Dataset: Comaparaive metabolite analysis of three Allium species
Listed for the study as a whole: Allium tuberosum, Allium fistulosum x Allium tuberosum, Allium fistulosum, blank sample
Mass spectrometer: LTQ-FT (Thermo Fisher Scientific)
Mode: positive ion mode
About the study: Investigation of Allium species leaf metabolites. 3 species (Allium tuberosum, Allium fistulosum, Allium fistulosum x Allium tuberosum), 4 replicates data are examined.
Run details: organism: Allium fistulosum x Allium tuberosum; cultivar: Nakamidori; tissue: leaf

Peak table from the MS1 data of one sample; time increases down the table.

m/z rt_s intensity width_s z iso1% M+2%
377.995 2259 1.6e4 13 - - -
236.184 2261 6.6e4 21 - - -
269.811 2261 1.9e4 74 - - -
376.032 2263 2.5e4 38 - - -
227.983 2263 1.8e4 30 - - -
578.813 2263 1.7e4 17 - - -
539.613 2264 2.0e4 46 - - -
389.105 2264 1.4e4 23 - - -
359.747 2266 2.0e4 56 - - -
519.139 2266 1.4e4 27 - - -
142.097 2268 2.5e4 15 - - -
540.604 2268 1.9e4 10 - - -
558.920 2270 2.6e4 52 - - -
241.074 2272 2.6e4 61 - - -
539.620 2272 2.2e4 50 - - -
563.055 2272 1.6e4 17 - - -
302.305 2274 3.6e4 6 - - -
568.428 2276 2.7e4 140 - - -
142.097 2278 2.2e4 19 - - -
359.751 2278 2.0e4 17 - - -
756.108 2278 2.0e4 27 - - -
818.914 2278 1.7e4 19 - - -
215.850 2278 1.6e4 30 - - -
810.935 2280 4.3e4 66 - - -
1119.727 2280 4.2e4 215 - - -
552.428 2280 2.0e4 15 - - -
608.341 2280 1.4e4 15 - - -
469.354 2282 5.1e4 23 - - -
1132.739 2282 2.1e4 78 - - -
463.137 2282 1.5e4 27 - - -
611.168 2284 2.7e4 82 - - -
349.148 2286 4.2e4 38 - - -
810.882 2286 3.2e4 44 - - -
811.374 2286 1.8e4 19 - - -
330.300 2288 3.9e4 8 - - -
541.281 2288 3.3e4 46 - - -
415.018 2288 2.4e4 33 - - -
810.843 2288 1.7e4 45 - - -
394.361 2288 1.5e4 17 - - -
359.149 2290 6.3e4 10 - - -
